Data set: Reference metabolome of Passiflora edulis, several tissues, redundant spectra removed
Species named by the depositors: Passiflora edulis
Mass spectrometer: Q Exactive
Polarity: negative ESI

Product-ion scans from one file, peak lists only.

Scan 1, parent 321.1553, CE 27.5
| m/z | rel. int. |
|---|---|
| 58.005 | 2 |
| 59.012 | 50 |
| 71.012 | 23 |
| 72.992 | 3 |
| 73.028 | 2 |
| 83.012 | 2 |
| 85.028 | 7 |
| 87.008 | 2 |
| 89.023 | 20 |
| 95.013 | 2 |
| 101.023 | 16 |
| 113.023 | 9 |
| 113.096 | 29 |
| 119.034 | 8 |
| 141.091 | 7 |
| 143.106 | 2 |
| 155.107 | 2 |
| 159.102 | 73 |
| 160.105 | 2 |
| 201.113 | 1 |
| 321.155 | 100 |

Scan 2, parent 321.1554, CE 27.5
| m/z | rel. int. |
|---|---|
| 57.033 | 2 |
| 59.013 | 42 |
| 71.013 | 28 |
| 72.992 | 4 |
| 73.028 | 2 |
| 83.013 | 4 |
| 85.028 | 10 |
| 87.007 | 3 |
| 89.023 | 17 |
| 95.013 | 2 |
| 101.023 | 17 |
| 111.080 | 2 |
| 113.023 | 9 |
| 113.096 | 25 |
| 119.034 | 9 |
| 141.091 | 5 |
| 155.106 | 2 |
| 159.102 | 65 |
| 160.105 | 2 |
| 201.112 | 2 |
| 263.070 | 2 |
| 321.155 | 100 |

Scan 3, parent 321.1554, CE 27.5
| m/z | rel. int. |
|---|---|
| 57.033 | 9 |
| 59.013 | 100 |
| 71.013 | 10 |
| 85.028 | 46 |
| 89.023 | 6 |
| 101.023 | 4 |
| 111.007 | 5 |
| 113.023 | 2 |
| 119.034 | 2 |
| 129.018 | 7 |
| 147.029 | 3 |
| 167.058 | 3 |
| 175.024 | 2 |
| 191.018 | 10 |
| 277.118 | 3 |

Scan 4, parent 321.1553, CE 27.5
| m/z | rel. int. |
|---|---|
| 57.033 | 7 |
| 59.013 | 100 |
| 71.013 | 6 |
| 83.013 | 5 |
| 85.028 | 41 |
| 89.023 | 4 |
| 101.023 | 3 |
| 101.059 | 3 |
| 111.007 | 12 |
| 115.075 | 7 |
| 129.018 | 17 |
| 146.060 | 2 |
| 205.034 | 9 |

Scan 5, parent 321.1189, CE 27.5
| m/z | rel. int. |
|---|---|
| 55.018 | 3 |
| 57.033 | 14 |
| 71.012 | 4 |
| 71.045 | 3 |
| 83.013 | 11 |
| 85.028 | 100 |
| 101.023 | 4 |
| 111.008 | 34 |
| 115.075 | 14 |
| 129.018 | 57 |
| 161.045 | 3 |
| 187.024 | 3 |
| 205.035 | 33 |
| 223.046 | 6 |
| 321.118 | 3 |

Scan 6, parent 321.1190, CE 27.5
| m/z | rel. int. |
|---|---|
| 55.018 | 5 |
| 57.033 | 23 |
| 59.013 | 7 |
| 71.013 | 9 |
| 73.028 | 3 |
| 83.013 | 10 |
| 84.020 | 2 |
| 85.028 | 100 |
| 96.959 | 3 |
| 101.023 | 7 |
| 111.008 | 35 |
| 115.075 | 19 |
| 129.018 | 45 |
| 161.044 | 2 |
| 205.035 | 23 |
| 223.045 | 5 |
| 321.119 | 2 |

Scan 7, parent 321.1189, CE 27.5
| m/z | rel. int. |
|---|---|
| 55.018 | 2 |
| 57.033 | 15 |
| 59.013 | 21 |
| 71.013 | 4 |
| 72.992 | 2 |
| 83.013 | 3 |
| 84.020 | 2 |
| 85.028 | 100 |
| 111.008 | 5 |
| 129.018 | 11 |
| 129.091 | 5 |
| 147.029 | 10 |
| 173.008 | 3 |
| 191.019 | 30 |
| 321.121 | 2 |

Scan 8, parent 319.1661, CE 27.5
| m/z | rel. int. |
|---|---|
| 58.028 | 4 |
| 134.096 | 43 |
| 175.099 | 2 |
| 190.123 | 100 |
| 191.127 | 6 |
| 202.123 | 3 |
| 204.139 | 7 |
| 275.176 | 22 |
| 276.179 | 2 |
| 319.166 | 9 |

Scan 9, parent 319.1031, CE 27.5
| m/z | rel. int. |
|---|---|
| 55.018 | 3 |
| 57.033 | 18 |
| 59.013 | 11 |
| 68.997 | 2 |
| 71.013 | 11 |
| 73.028 | 2 |
| 75.008 | 4 |
| 83.013 | 9 |
| 85.028 | 100 |
| 87.007 | 2 |
| 101.023 | 8 |
| 111.008 | 33 |
| 127.075 | 2 |
| 129.018 | 29 |
| 145.029 | 3 |
| 147.029 | 3 |
| 189.066 | 3 |
| 191.020 | 3 |
| 205.035 | 30 |
| 223.045 | 61 |
| 224.049 | 6 |
| 283.073 | 3 |

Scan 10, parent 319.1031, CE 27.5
| m/z | rel. int. |
|---|---|
| 55.018 | 3 |
| 57.033 | 18 |
| 59.013 | 11 |
| 68.997 | 2 |
| 71.013 | 11 |
| 73.028 | 2 |
| 75.008 | 4 |
| 83.013 | 9 |
| 85.028 | 100 |
| 87.007 | 2 |
| 101.023 | 8 |
| 111.008 | 33 |
| 127.075 | 2 |
| 129.018 | 29 |
| 145.029 | 3 |
| 147.029 | 3 |
| 189.066 | 3 |
| 191.020 | 3 |
| 205.035 | 30 |
| 223.045 | 61 |
| 224.049 | 6 |
| 283.073 | 3 |

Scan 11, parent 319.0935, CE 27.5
| m/z | rel. int. |
|---|---|
| 59.012 | 8 |
| 71.012 | 47 |
| 85.028 | 6 |
| 93.033 | 5 |
| 96.992 | 17 |
| 114.019 | 4 |
| 116.050 | 5 |
| 117.034 | 5 |
| 119.049 | 5 |
| 128.049 | 4 |
| 129.018 | 100 |
| 132.045 | 12 |
| 144.045 | 30 |
| 145.029 | 18 |
| 146.060 | 34 |
| 162.055 | 7 |
| 163.039 | 4 |
| 171.056 | 8 |
| 172.039 | 6 |
| 189.066 | 91 |
| 243.078 | 4 |
| 287.067 | 6 |

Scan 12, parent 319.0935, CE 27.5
| m/z | rel. int. |
|---|---|
| 59.012 | 8 |
| 71.012 | 47 |
| 85.028 | 6 |
| 93.033 | 5 |
| 96.992 | 17 |
| 114.019 | 4 |
| 116.050 | 5 |
| 117.034 | 5 |
| 119.049 | 5 |
| 128.049 | 4 |
| 129.018 | 100 |
| 132.045 | 12 |
| 144.045 | 30 |
| 145.029 | 18 |
| 146.060 | 34 |
| 162.055 | 7 |
| 163.039 | 4 |
| 171.056 | 8 |
| 172.039 | 6 |
| 189.066 | 91 |
| 243.078 | 4 |
| 287.067 | 6 |

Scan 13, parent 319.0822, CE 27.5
| m/z | rel. int. |
|---|---|
| 73.028 | 3 |
| 81.033 | 2 |
| 83.049 | 6 |
| 93.033 | 39 |
| 111.044 | 11 |
| 117.033 | 8 |
| 119.049 | 100 |
| 120.052 | 3 |
| 137.023 | 27 |
| 145.028 | 21 |
| 155.034 | 20 |
| 163.039 | 93 |
| 164.042 | 5 |
| 319.083 | 12 |

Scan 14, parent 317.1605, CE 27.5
| m/z | rel. int. |
|---|---|
| 59.012 | 7 |
| 71.013 | 5 |
| 71.049 | 6 |
| 89.023 | 2 |
| 91.039 | 4 |
| 97.028 | 6 |
| 97.065 | 5 |
| 99.008 | 33 |
| 125.096 | 11 |
| 135.081 | 3 |
| 163.112 | 18 |
| 181.123 | 58 |
| 182.126 | 3 |
| 199.133 | 40 |
| 207.102 | 52 |
| 208.106 | 4 |
| 225.113 | 95 |
| 226.116 | 5 |
| 243.123 | 100 |
| 244.127 | 7 |
| 273.124 | 4 |
| 317.161 | 75 |

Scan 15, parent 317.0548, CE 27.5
| m/z | rel. int. |
|---|---|
| 71.013 | 7 |
| 78.985 | 5 |
| 79.956 | 8 |
| 80.964 | 67 |
| 85.028 | 2 |
| 87.007 | 2 |
| 94.980 | 12 |
| 96.959 | 2 |
| 97.028 | 2 |
| 101.023 | 3 |
| 106.980 | 3 |
| 122.975 | 3 |
| 125.023 | 2 |
| 134.975 | 4 |
| 136.990 | 2 |
| 148.990 | 6 |
| 152.985 | 5 |
| 164.986 | 10 |
| 206.997 | 2 |
| 225.007 | 15 |
| 317.055 | 100 |

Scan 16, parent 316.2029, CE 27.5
| m/z | rel. int. |
|---|---|
| 59.013 | 7 |
| 61.987 | 17 |
| 75.909 | 5 |
| 127.146 | 5 |
| 209.176 | 4 |
| 220.134 | 9 |
| 222.150 | 8 |
| 262.181 | 100 |
| 263.184 | 10 |
| 289.192 | 72 |
| 316.203 | 34 |

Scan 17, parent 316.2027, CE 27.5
| m/z | rel. int. |
|---|---|
| 56.016 | 3 |
| 59.012 | 7 |
| 61.987 | 14 |
| 63.980 | 4 |
| 70.022 | 4 |
| 163.992 | 4 |
| 167.812 | 4 |
| 193.123 | 6 |
| 210.149 | 8 |
| 220.134 | 9 |
| 222.149 | 10 |
| 262.181 | 100 |
| 263.184 | 9 |
| 289.192 | 82 |
| 316.203 | 30 |

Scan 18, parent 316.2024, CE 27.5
| m/z | rel. int. |
|---|---|
| 57.087 | 4 |
| 72.996 | 5 |
| 80.899 | 4 |
| 92.991 | 5 |
| 132.081 | 23 |
| 176.144 | 21 |
| 203.154 | 10 |
| 225.111 | 5 |
| 262.180 | 37 |
| 284.717 | 5 |
| 289.192 | 100 |
| 290.194 | 9 |
| 305.371 | 5 |
| 316.199 | 7 |

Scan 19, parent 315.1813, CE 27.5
| m/z | rel. int. |
|---|---|
| 55.018 | 5 |
| 57.033 | 5 |
| 59.013 | 30 |
| 71.013 | 100 |
| 72.992 | 4 |
| 73.028 | 24 |
| 75.007 | 2 |
| 83.013 | 9 |
| 85.028 | 39 |
| 89.023 | 11 |
| 95.012 | 6 |
| 97.028 | 2 |
| 99.008 | 17 |
| 101.023 | 50 |
| 106.065 | 3 |
| 113.023 | 35 |
| 119.034 | 4 |
| 123.044 | 2 |
| 125.023 | 2 |
| 153.054 | 3 |
| 159.029 | 7 |
| 161.045 | 20 |

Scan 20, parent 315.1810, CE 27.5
| m/z | rel. int. |
|---|---|
| 55.017 | 6 |
| 57.033 | 4 |
| 59.012 | 34 |
| 71.012 | 100 |
| 72.992 | 4 |
| 73.028 | 26 |
| 83.013 | 13 |
| 85.028 | 42 |
| 87.007 | 4 |
| 89.023 | 13 |
| 95.013 | 7 |
| 97.028 | 2 |
| 99.008 | 13 |
| 101.023 | 49 |
| 113.023 | 37 |
| 119.034 | 4 |
| 123.044 | 2 |
| 143.034 | 3 |
| 159.029 | 7 |
| 161.045 | 19 |

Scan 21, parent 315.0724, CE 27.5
| m/z | rel. int. |
|---|---|
| 71.012 | 2 |
| 101.023 | 2 |
| 108.021 | 48 |
| 109.028 | 62 |
| 152.011 | 37 |
| 153.018 | 100 |
| 153.054 | 2 |
| 154.022 | 2 |
| 315.072 | 89 |

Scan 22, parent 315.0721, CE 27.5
| m/z | rel. int. |
|---|---|
| 71.012 | 4 |
| 108.021 | 78 |
| 109.028 | 86 |
| 123.044 | 2 |
| 151.039 | 2 |
| 152.011 | 43 |
| 153.018 | 100 |
| 154.022 | 2 |
| 315.072 | 44 |

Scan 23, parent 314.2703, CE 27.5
| m/z | rel. int. |
|---|---|
| 59.013 | 7 |
| 61.987 | 1 |
| 118.050 | 2 |
| 123.044 | 1 |
| 145.029 | 1 |
| 153.054 | 2 |
| 165.018 | 1 |
| 253.218 | 1 |
| 268.264 | 2 |
| 270.243 | 1 |
| 272.230 | 2 |
| 314.270 | 100 |

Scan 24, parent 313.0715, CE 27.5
| m/z | rel. int. |
|---|---|
| 121.028 | 100 |
| 122.032 | 3 |
| 181.065 | 5 |
| 225.055 | 7 |
| 313.072 | 15 |

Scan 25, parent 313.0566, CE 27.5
| m/z | rel. int. |
|---|---|
| 54.950 | 4 |
| 55.017 | 3 |
| 56.897 | 3 |
| 57.033 | 11 |
| 59.012 | 10 |
| 71.012 | 7 |
| 72.992 | 5 |
| 75.008 | 5 |
| 85.028 | 100 |
| 89.023 | 3 |
| 111.008 | 6 |
| 119.048 | 4 |
| 121.028 | 9 |
| 129.019 | 9 |
| 147.029 | 10 |
| 151.039 | 10 |
| 191.019 | 19 |
| 253.094 | 4 |

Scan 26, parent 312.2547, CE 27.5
| m/z | rel. int. |
|---|---|
| 59.012 | 2 |
| 74.023 | 100 |
| 183.011 | 2 |
| 184.014 | 3 |
| 268.264 | 4 |
| 312.254 | 47 |

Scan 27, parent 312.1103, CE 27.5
| m/z | rel. int. |
|---|---|
| 133.038 | 55 |
| 224.094 | 100 |
| 225.097 | 6 |
| 312.110 | 15 |

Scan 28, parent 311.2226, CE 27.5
| m/z | rel. int. |
|---|---|
| 127.112 | 1 |
| 129.091 | 1 |
| 142.098 | 1 |
| 153.127 | 3 |
| 159.129 | 1 |
| 169.122 | 2 |
| 181.123 | 8 |
| 199.134 | 1 |
| 214.765 | 1 |
| 228.136 | 1 |
| 239.237 | 1 |
| 293.212 | 7 |
| 294.217 | 1 |
| 311.223 | 100 |

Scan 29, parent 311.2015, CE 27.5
| m/z | rel. int. |
|---|---|
| 133.065 | 2 |
| 149.096 | 100 |
| 150.100 | 5 |
| 183.011 | 6 |
| 195.138 | 3 |
| 293.206 | 3 |

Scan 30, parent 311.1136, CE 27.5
| m/z | rel. int. |
|---|---|
| 59.013 | 100 |
| 71.012 | 5 |
| 85.028 | 4 |
| 101.023 | 5 |
| 113.023 | 3 |
| 161.044 | 3 |
| 269.102 | 7 |

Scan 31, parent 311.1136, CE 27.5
| m/z | rel. int. |
|---|---|
| 59.012 | 100 |
| 71.013 | 3 |
| 121.029 | 2 |

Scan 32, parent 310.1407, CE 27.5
| m/z | rel. int. |
|---|---|
| 59.012 | 13 |
| 101.023 | 9 |
| 108.032 | 51 |
| 109.039 | 14 |
| 110.035 | 62 |
| 127.941 | 6 |
| 152.045 | 10 |
| 165.187 | 9 |
| 177.102 | 45 |
| 178.098 | 54 |
| 181.064 | 8 |
| 220.108 | 78 |
| 242.077 | 18 |
| 304.341 | 8 |
| 310.141 | 100 |

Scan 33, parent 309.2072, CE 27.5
| m/z | rel. int. |
|---|---|
| 58.005 | 2 |
| 59.012 | 4 |
| 73.028 | 2 |
| 111.080 | 34 |
| 127.075 | 3 |
| 151.111 | 2 |
| 169.122 | 6 |
| 171.102 | 5 |
| 181.122 | 4 |
| 183.138 | 2 |
| 197.118 | 100 |
| 198.121 | 6 |
| 199.133 | 4 |
| 209.154 | 5 |
| 211.133 | 13 |
| 227.128 | 4 |
| 263.201 | 7 |
| 265.181 | 4 |
| 273.184 | 3 |
| 291.197 | 28 |
| 292.199 | 3 |
| 309.207 | 51 |

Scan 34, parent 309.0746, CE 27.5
| m/z | rel. int. |
|---|---|
| 59.013 | 26 |
| 71.013 | 20 |
| 73.028 | 5 |
| 85.028 | 8 |
| 87.007 | 17 |
| 101.023 | 5 |
| 113.023 | 3 |
| 115.003 | 52 |
| 117.018 | 7 |
| 151.076 | 8 |
| 161.023 | 4 |
| 163.003 | 8 |
| 165.091 | 10 |
| 173.081 | 3 |
| 175.024 | 100 |
| 176.027 | 4 |
| 211.096 | 5 |
| 213.077 | 7 |
| 273.098 | 8 |
| 281.045 | 19 |
| 282.051 | 5 |
| 309.076 | 4 |

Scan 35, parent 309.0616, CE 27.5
| m/z | rel. int. |
|---|---|
| 57.033 | 5 |
| 59.012 | 14 |
| 71.012 | 3 |
| 71.075 | 4 |
| 71.078 | 3 |
| 85.028 | 18 |
| 95.951 | 3 |
| 101.023 | 12 |
| 103.039 | 11 |
| 115.003 | 2 |
| 121.029 | 2 |
| 129.018 | 65 |
| 133.028 | 2 |
| 135.044 | 4 |
| 147.029 | 100 |
| 148.032 | 3 |
| 161.023 | 4 |
| 175.024 | 3 |
| 179.034 | 3 |
| 230.254 | 2 |

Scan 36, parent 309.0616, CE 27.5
| m/z | rel. int. |
|---|---|
| 57.033 | 10 |
| 59.012 | 37 |
| 73.028 | 6 |
| 83.013 | 26 |
| 85.028 | 10 |
| 87.007 | 11 |
| 101.023 | 100 |
| 105.018 | 15 |
| 111.008 | 7 |
| 119.049 | 39 |
| 121.028 | 16 |
| 133.028 | 13 |
| 135.044 | 17 |
| 145.013 | 25 |
| 147.029 | 27 |
| 161.023 | 53 |
| 163.024 | 46 |
| 163.039 | 37 |
| 179.035 | 11 |
| 199.002 | 4 |
| 206.943 | 4 |
| 291.195 | 9 |

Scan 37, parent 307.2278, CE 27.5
| m/z | rel. int. |
|---|---|
| 59.012 | 1 |
| 96.959 | 1 |
| 307.228 | 100 |

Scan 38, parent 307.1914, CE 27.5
| m/z | rel. int. |
|---|---|
| 57.033 | 2 |
| 59.012 | 4 |
| 83.049 | 3 |
| 95.049 | 3 |
| 123.081 | 2 |
| 125.096 | 3 |
| 127.075 | 11 |
| 149.096 | 3 |
| 151.112 | 5 |
| 153.091 | 2 |
| 155.106 | 6 |
| 163.113 | 3 |
| 167.107 | 3 |
| 177.127 | 4 |
| 191.143 | 5 |
| 205.123 | 3 |
| 245.191 | 26 |
| 263.201 | 8 |
| 271.171 | 4 |
| 289.181 | 60 |
| 290.185 | 5 |
| 307.191 | 100 |

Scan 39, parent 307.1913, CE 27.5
| m/z | rel. int. |
|---|---|
| 57.033 | 3 |
| 59.013 | 7 |
| 97.065 | 2 |
| 109.065 | 2 |
| 125.096 | 3 |
| 137.096 | 3 |
| 149.096 | 3 |
| 151.112 | 4 |
| 155.107 | 8 |
| 167.107 | 3 |
| 185.117 | 3 |
| 191.143 | 8 |
| 205.123 | 2 |
| 239.092 | 3 |
| 245.191 | 29 |
| 246.195 | 2 |
| 263.201 | 8 |
| 271.170 | 3 |
| 279.196 | 3 |
| 289.181 | 46 |
| 290.184 | 4 |
| 307.191 | 100 |

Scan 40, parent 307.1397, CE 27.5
| m/z | rel. int. |
|---|---|
| 57.033 | 3 |
| 58.005 | 4 |
| 59.013 | 70 |
| 69.033 | 3 |
| 71.013 | 44 |
| 72.992 | 5 |
| 73.028 | 8 |
| 83.012 | 4 |
| 85.028 | 32 |
| 89.023 | 29 |
| 97.028 | 4 |
| 99.080 | 24 |
| 101.023 | 26 |
| 103.039 | 4 |
| 113.023 | 12 |
| 119.034 | 12 |
| 125.023 | 6 |
| 127.075 | 6 |
| 145.086 | 78 |
| 164.071 | 6 |
| 191.018 | 3 |
| 307.140 | 100 |

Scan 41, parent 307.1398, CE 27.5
| m/z | rel. int. |
|---|---|
| 55.018 | 3 |
| 57.033 | 5 |
| 59.013 | 99 |
| 71.012 | 33 |
| 72.992 | 4 |
| 83.013 | 11 |
| 85.028 | 18 |
| 87.008 | 3 |
| 89.023 | 22 |
| 99.008 | 6 |
| 99.080 | 32 |
| 101.023 | 19 |
| 111.008 | 11 |
| 113.023 | 8 |
| 119.034 | 9 |
| 127.003 | 5 |
| 127.075 | 5 |
| 139.003 | 3 |
| 141.091 | 3 |
| 145.086 | 80 |
| 146.060 | 5 |
| 307.140 | 100 |

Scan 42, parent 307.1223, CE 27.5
| m/z | rel. int. |
|---|---|
| 74.989 | 6 |
| 91.021 | 3 |
| 93.000 | 3 |
| 149.008 | 3 |
| 159.084 | 7 |
| 209.012 | 4 |
| 223.028 | 48 |
| 224.028 | 4 |
| 291.091 | 100 |
| 292.092 | 10 |
| 307.123 | 3 |

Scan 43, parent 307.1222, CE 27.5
| m/z | rel. int. |
|---|---|
| 59.012 | 4 |
| 74.989 | 5 |
| 91.021 | 3 |
| 93.000 | 4 |
| 149.008 | 3 |
| 159.084 | 8 |
| 209.012 | 2 |
| 223.028 | 52 |
| 224.028 | 4 |
| 289.076 | 2 |
| 289.182 | 4 |
| 291.091 | 100 |
| 292.092 | 11 |
| 307.121 | 2 |

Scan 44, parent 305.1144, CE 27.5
| m/z | rel. int. |
|---|---|
| 82.029 | 4 |
| 94.029 | 2 |
| 96.044 | 3 |
| 122.036 | 4 |
| 138.055 | 100 |
| 139.058 | 4 |
| 233.092 | 5 |
| 261.124 | 9 |
| 305.114 | 13 |

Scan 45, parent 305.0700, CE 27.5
| m/z | rel. int. |
|---|---|
| 59.013 | 39 |
| 79.956 | 2 |
| 96.959 | 100 |
| 225.113 | 25 |
| 305.070 | 69 |

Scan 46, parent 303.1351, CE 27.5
| m/z | rel. int. |
|---|---|
| 115.075 | 5 |
| 116.050 | 4 |
| 128.050 | 4 |
| 130.086 | 100 |
| 131.090 | 3 |
| 132.044 | 5 |
| 144.045 | 24 |
| 146.060 | 38 |
| 156.066 | 2 |
| 162.055 | 2 |
| 172.040 | 16 |
| 189.066 | 2 |
| 259.145 | 5 |
| 303.135 | 42 |

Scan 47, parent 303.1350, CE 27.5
| m/z | rel. int. |
|---|---|
| 115.075 | 16 |
| 116.049 | 3 |
| 128.050 | 4 |
| 130.086 | 100 |
| 131.090 | 3 |
| 132.045 | 5 |
| 144.044 | 25 |
| 146.060 | 37 |
| 172.039 | 15 |
| 259.145 | 5 |
| 303.135 | 40 |

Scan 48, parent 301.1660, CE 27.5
| m/z | rel. int. |
|---|---|
| 134.993 | 5 |
| 136.972 | 2 |
| 161.063 | 6 |
| 203.056 | 3 |
| 217.072 | 84 |
| 218.073 | 7 |
| 285.135 | 35 |
| 286.136 | 4 |
| 301.166 | 100 |

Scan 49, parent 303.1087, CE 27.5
| m/z | rel. int. |
|---|---|
| 59.012 | 100 |
| 71.012 | 14 |
| 72.992 | 15 |
| 73.028 | 4 |
| 75.007 | 7 |
| 89.023 | 14 |
| 96.959 | 6 |
| 97.065 | 11 |
| 99.008 | 5 |
| 99.044 | 7 |
| 111.080 | 5 |
| 112.987 | 5 |
| 117.018 | 9 |
| 121.065 | 6 |
| 139.075 | 8 |
| 142.998 | 24 |
| 149.060 | 7 |
| 167.070 | 9 |
| 167.106 | 6 |
| 174.016 | 9 |
| 185.118 | 25 |
| 225.076 | 9 |

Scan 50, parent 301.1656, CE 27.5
| m/z | rel. int. |
|---|---|
| 165.127 | 4 |
| 183.138 | 100 |
| 184.142 | 5 |
| 209.118 | 2 |
| 227.128 | 5 |
| 301.166 | 9 |

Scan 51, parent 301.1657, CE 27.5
| m/z | rel. int. |
|---|---|
| 59.012 | 4 |
| 71.013 | 21 |
| 89.023 | 2 |
| 165.128 | 5 |
| 183.138 | 6 |
| 211.133 | 100 |
| 212.137 | 6 |
| 213.149 | 3 |
| 241.144 | 15 |
| 253.144 | 3 |
| 255.160 | 3 |
| 265.144 | 3 |

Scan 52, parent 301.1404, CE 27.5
| m/z | rel. int. |
|---|---|
| 59.012 | 43 |
| 61.987 | 100 |
| 71.012 | 20 |
| 78.958 | 30 |
| 83.049 | 27 |
| 123.008 | 73 |
| 138.031 | 32 |
| 183.138 | 57 |
| 199.134 | 21 |
| 209.116 | 24 |
| 211.133 | 44 |
| 225.150 | 20 |
| 227.128 | 50 |
| 233.114 | 19 |
| 257.175 | 34 |
| 301.140 | 31 |

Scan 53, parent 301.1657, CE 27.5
| m/z | rel. int. |
|---|---|
| 165.128 | 4 |
| 183.138 | 100 |
| 184.141 | 6 |
| 209.118 | 13 |
| 227.128 | 9 |
| 301.167 | 11 |

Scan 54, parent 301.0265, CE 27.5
| m/z | rel. int. |
|---|---|
| 53.009 | 2 |
| 59.013 | 59 |
| 83.973 | 2 |
| 115.024 | 6 |
| 117.003 | 5 |
| 123.008 | 5 |
| 157.034 | 2 |
| 159.014 | 100 |
| 160.015 | 5 |
| 201.025 | 19 |
| 262.794 | 3 |
| 271.946 | 3 |
| 301.027 | 68 |

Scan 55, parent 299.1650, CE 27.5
| m/z | rel. int. |
|---|---|
| 59.012 | 2 |
| 99.924 | 1 |
| 117.033 | 12 |
| 119.049 | 3 |
| 121.028 | 3 |
| 145.028 | 62 |
| 146.032 | 2 |
| 162.031 | 1 |
| 163.039 | 2 |
| 284.032 | 2 |
| 299.165 | 100 |

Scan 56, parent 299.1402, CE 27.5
| m/z | rel. int. |
|---|---|
| 92.049 | 15 |
| 118.029 | 6 |
| 120.044 | 2 |
| 131.037 | 14 |
| 132.045 | 100 |
| 133.048 | 4 |
| 145.029 | 8 |
| 299.138 | 33 |

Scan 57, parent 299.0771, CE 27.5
| m/z | rel. int. |
|---|---|
| 59.012 | 6 |
| 59.080 | 2 |
| 71.012 | 5 |
| 89.023 | 3 |
| 93.033 | 52 |
| 101.023 | 5 |
| 117.033 | 7 |
| 119.049 | 3 |
| 137.023 | 100 |
| 138.055 | 29 |
| 145.028 | 41 |

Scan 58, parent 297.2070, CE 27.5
| m/z | rel. int. |
|---|---|
| 59.012 | 8 |
| 71.012 | 5 |
| 79.018 | 2 |
| 85.028 | 1 |
| 89.023 | 5 |
| 99.080 | 1 |
| 101.023 | 3 |
| 101.060 | 2 |
| 113.023 | 2 |
| 114.067 | 1 |
| 119.034 | 2 |
| 135.065 | 2 |
| 149.060 | 2 |
| 167.143 | 3 |
| 179.055 | 1 |
| 183.138 | 3 |
| 193.050 | 2 |
| 195.138 | 11 |
| 213.149 | 1 |
| 255.102 | 1 |
| 279.196 | 9 |
| 297.207 | 100 |

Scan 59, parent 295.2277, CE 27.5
| m/z | rel. int. |
|---|---|
| 59.013 | 4 |
| 171.102 | 51 |
| 172.106 | 1 |
| 277.217 | 68 |
| 278.221 | 6 |
| 295.228 | 100 |

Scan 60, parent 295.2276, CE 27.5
| m/z | rel. int. |
|---|---|
| 57.033 | 1 |
| 59.012 | 1 |
| 113.096 | 1 |
| 125.096 | 1 |
| 171.102 | 31 |
| 195.139 | 4 |
| 277.217 | 40 |
| 278.221 | 2 |
| 295.228 | 100 |

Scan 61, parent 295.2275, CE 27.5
| m/z | rel. int. |
|---|---|
| 59.012 | 14 |
| 71.012 | 4 |
| 73.028 | 1 |
| 85.028 | 1 |
| 89.023 | 2 |
| 101.023 | 3 |
| 113.023 | 1 |
| 113.096 | 1 |
| 133.050 | 3 |
| 157.086 | 6 |
| 161.044 | 2 |
| 195.138 | 27 |
| 196.142 | 2 |
| 209.154 | 7 |
| 235.083 | 1 |
| 277.217 | 46 |
| 278.220 | 3 |
| 295.228 | 100 |

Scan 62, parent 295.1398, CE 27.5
| m/z | rel. int. |
|---|---|
| 59.013 | 100 |
| 71.012 | 7 |
| 73.028 | 2 |
| 85.028 | 4 |
| 89.023 | 2 |
| 101.023 | 6 |
| 113.024 | 2 |
| 133.050 | 3 |
| 161.045 | 4 |
| 235.118 | 3 |

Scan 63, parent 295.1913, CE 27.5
| m/z | rel. int. |
|---|---|
| 59.012 | 38 |
| 71.012 | 12 |
| 73.028 | 5 |
| 85.028 | 5 |
| 97.065 | 33 |
| 101.023 | 9 |
| 113.023 | 5 |
| 133.050 | 6 |
| 151.112 | 4 |
| 161.045 | 4 |
| 169.123 | 9 |
| 181.123 | 4 |
| 197.118 | 100 |
| 198.121 | 4 |
| 211.133 | 14 |
| 213.149 | 8 |
| 227.128 | 5 |
| 233.191 | 4 |
| 249.186 | 7 |
| 251.165 | 5 |
| 277.181 | 41 |
| 295.191 | 47 |
